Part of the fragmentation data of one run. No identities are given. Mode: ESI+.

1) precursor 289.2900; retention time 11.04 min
	[106.1389 100]
	[88.1148 26]
	[107.1134 9]
	[271.3380 8]

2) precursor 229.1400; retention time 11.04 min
	[211.1211 100]
	[147.1011 42]
	[129.0601 31]
	[193.1732 9]
	[212.2652 8]
	[187.1826 7]
	[197.0819 7]
	[201.1350 7]
	[183.1359 4]

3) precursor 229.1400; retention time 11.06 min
	[211.1208 100]
	[147.0690 38]
	[129.0714 34]
	[197.1308 13]
	[212.2635 12]
	[193.0423 11]
	[187.0903 9]
	[201.1809 7]
	[194.0388 7]
	[111.0738 7]
	[169.0212 5]
	[183.1275 5]
	[173.1887 5]

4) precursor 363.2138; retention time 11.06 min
	[327.3047 100]
	[345.3357 64]
	[309.2912 60]
	[267.2716 30]
	[297.3202 21]
	[291.2641 17]
	[281.2967 17]
	[269.2636 16]
	[363.2158 12]
	[121.1269 11]
	[249.2425 10]
	[241.2436 9]
	[279.2615 8]
	[315.3453 8]
	[251.2466 8]
	[299.3125 7]
	[285.3077 6]
	[223.2149 6]
	[225.1967 5]
	[335.3308 5]
	[239.2403 5]
	[243.3026 4]
	[257.2604 4]

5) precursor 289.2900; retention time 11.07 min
	[88.1107 100]
	[107.1070 26]
	[89.1033 10]
	[245.3101 7]
	[271.9716 4]

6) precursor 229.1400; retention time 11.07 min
	[211.1094 100]
	[147.0686 38]
	[129.0449 27]
	[194.1761 14]
	[212.1126 13]
	[193.2057 11]
	[176.2149 10]
	[201.1172 6]
	[197.0828 6]
	[187.1376 5]
	[199.0795 5]
	[169.1641 4]

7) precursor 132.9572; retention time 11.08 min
	[105.0949 100]
	[88.9881 54]
	[101.0468 43]
	[87.0740 6]
	[91.0898 5]

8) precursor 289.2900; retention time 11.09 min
	[107.1367 100]
	[89.1187 36]
	[272.2045 5]
	[257.2111 4]

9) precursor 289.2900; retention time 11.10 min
	[106.1201 100]
	[88.1059 44]
	[102.1382 21]
	[107.1078 13]
	[89.1039 4]
	[245.3026 4]

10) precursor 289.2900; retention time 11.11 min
	[271.3363 100]
	[102.1383 37]
	[107.0982 18]
	[89.1253 7]

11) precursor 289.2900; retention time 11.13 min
	[106.1296 100]
	[107.1187 9]

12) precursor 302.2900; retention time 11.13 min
	[285.2994 100]
	[201.1901 85]
	[132.1353 50]
	[202.1717 34]
	[183.1937 17]
	[104.1419 17]
	[246.3003 15]
	[131.1606 11]
	[173.1768 11]
	[158.1796 7]
	[103.1430 6]
	[207.1834 5]
	[176.1928 5]
	[150.1134 4]

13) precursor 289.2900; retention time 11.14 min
	[106.1376 100]
	[102.1341 19]
	[107.1353 10]

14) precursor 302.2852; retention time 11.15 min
	[201.1823 100]
	[285.2769 96]
	[132.1238 73]
	[202.1661 42]
	[104.1079 26]
	[183.2100 21]
	[131.1551 18]
	[246.2968 17]
	[173.1660 12]
	[158.1895 11]
	[176.1758 9]
	[103.1183 9]
	[228.2353 8]
	[150.1050 7]
	[284.3250 7]
	[207.1876 6]
	[155.1372 5]
	[159.1292 4]
	[220.2147 4]
	[219.1490 4]

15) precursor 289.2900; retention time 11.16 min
	[270.3743 100]
	[106.1248 61]
	[271.4063 39]
	[88.1339 22]
	[102.1542 12]
	[244.3794 7]
	[107.1159 6]

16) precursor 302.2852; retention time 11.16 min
	[201.1900 100]
	[132.1097 92]
	[285.2910 90]
	[202.1728 43]
	[104.1100 31]
	[183.1536 24]
	[131.1429 21]
	[246.2744 19]
	[158.1681 13]
	[173.1210 13]
	[103.1213 12]
	[228.2597 10]
	[150.1328 8]
	[155.1524 6]
	[220.2213 5]
	[207.2136 5]
	[115.0880 4]
	[159.1892 4]
	[219.2038 4]

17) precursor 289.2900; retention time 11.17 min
	[272.1584 100]
	[119.1455 73]
	[247.2699 54]
	[233.2852 54]
	[257.1573 46]
	[211.2538 44]
	[202.2223 44]
	[144.1420 43]
	[176.2267 42]
	[259.0430 38]
	[287.3284 33]
	[274.1965 32]
	[207.2430 30]
	[280.2730 29]
	[239.0745 23]
	[220.1599 20]
	[75.1086 19]

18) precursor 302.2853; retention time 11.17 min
	[201.1517 100]
	[132.0974 92]
	[285.2920 71]
	[202.1423 40]
	[104.1010 32]
	[183.1420 21]
	[131.1064 20]
	[246.2782 15]
	[173.1507 14]
	[158.1495 13]
	[103.1062 12]
	[176.1723 11]
	[228.2362 10]
	[150.1277 7]
	[155.1922 5]
	[141.1162 4]
	[219.1686 4]
	[90.0826 4]
	[220.2798 4]

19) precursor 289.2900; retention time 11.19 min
	[270.3820 100]
	[106.1247 51]
	[88.1303 22]
	[271.3764 16]
	[102.1629 10]
	[244.3696 8]

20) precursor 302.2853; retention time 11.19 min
	[201.1569 100]
	[132.0943 85]
	[285.2642 70]
	[202.1359 40]
	[104.0662 27]
	[183.1470 22]
	[131.0915 20]
	[246.2780 17]
	[284.3221 15]
	[173.1182 14]
	[158.1435 12]
	[103.0873 10]
	[228.1886 9]
	[176.1248 7]
	[150.0884 6]
	[155.1262 5]
	[220.1786 4]
	[219.1517 4]
	[141.0476 4]

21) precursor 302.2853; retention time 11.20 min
	[201.1227 100]
	[132.0826 82]
	[285.2411 67]
	[202.1254 47]
	[104.0885 30]
	[183.1098 21]
	[131.1044 20]
	[246.2597 17]
	[284.3298 16]
	[173.1223 15]
	[158.1482 12]
	[103.0974 10]
	[176.1297 9]
	[228.1737 8]
	[150.0859 6]
	[220.1775 6]
	[219.1670 5]
	[258.2513 4]
	[155.1279 4]

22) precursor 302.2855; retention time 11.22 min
	[201.1371 100]
	[132.0916 82]
	[285.2421 60]
	[202.1548 39]
	[104.1030 26]
	[131.1092 20]
	[183.1544 19]
	[246.2925 18]
	[158.1268 11]
	[173.1411 11]
	[103.0975 10]
	[228.2279 10]
	[176.1276 8]
	[150.1108 6]
	[155.0933 5]

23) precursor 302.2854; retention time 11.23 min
	[201.1437 100]
	[132.0761 82]
	[285.2506 58]
	[202.1298 44]
	[104.1120 31]
	[131.1139 22]
	[183.1321 21]
	[246.2293 18]
	[173.1089 13]
	[158.1557 12]
	[284.3272 11]
	[103.1151 10]
	[176.1320 9]
	[228.2498 9]
	[150.1087 8]
	[155.0890 5]
	[141.1221 5]
	[115.0868 4]
	[90.0619 4]

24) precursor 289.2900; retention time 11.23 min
	[106.1329 100]
	[88.1197 42]
	[102.1289 20]
	[107.1345 8]

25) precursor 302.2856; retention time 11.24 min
	[201.1841 100]
	[132.1244 82]
	[285.2862 46]
	[202.1807 40]
	[104.1164 27]
	[183.1776 21]
	[246.2914 18]
	[158.1508 14]
	[103.1351 11]
	[173.1899 11]
	[228.2708 9]
	[176.2015 8]
	[150.1177 7]
	[141.1522 5]
	[220.1975 5]
	[155.1405 5]

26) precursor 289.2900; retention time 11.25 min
	[270.3747 100]
	[106.1460 47]
	[88.1535 20]
	[271.3651 13]
	[102.1703 10]
	[244.3488 7]

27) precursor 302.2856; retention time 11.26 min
	[201.1899 100]
	[132.1294 86]
	[202.1363 43]
	[285.2589 40]
	[104.0738 29]
	[183.1370 23]
	[131.1518 21]
	[246.2759 18]
	[173.1373 13]
	[158.1250 12]
	[103.0935 10]
	[228.2646 10]
	[176.1478 10]
	[150.1308 9]
	[155.1253 5]
	[220.2194 4]

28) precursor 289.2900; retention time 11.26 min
	[88.1243 100]
	[102.1327 53]
	[107.1184 21]
	[89.1033 7]
	[271.9674 4]

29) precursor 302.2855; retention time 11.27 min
	[201.1696 100]
	[132.1210 87]
	[202.1653 47]
	[285.2876 40]
	[104.1302 30]
	[131.1190 23]
	[183.1440 22]
	[246.2714 19]
	[173.1330 13]
	[158.1933 11]
	[176.1682 9]
	[228.2694 8]
	[150.1134 7]
	[155.0900 5]
	[220.2348 4]
	[219.1069 4]
	[115.1186 4]
	[90.0991 4]

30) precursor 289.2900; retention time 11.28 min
	[257.1124 100]
	[227.2523 62]
	[201.1351 38]
	[202.1970 35]
	[219.1735 32]
	[229.2174 30]
	[233.2604 25]
	[171.1776 23]
	[210.0343 19]
	[225.1690 16]
	[232.1741 15]
	[261.2529 15]
	[99.1307 13]
	[163.2057 10]
	[95.1013 10]
	[173.1519 10]
	[209.2637 9]
	[144.1877 8]

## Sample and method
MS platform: LTQ Orbitrap Velos (Thermo Scientific)
Run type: pooled QC
Study: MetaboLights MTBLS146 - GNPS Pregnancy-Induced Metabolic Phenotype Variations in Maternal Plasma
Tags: Homo sapiens
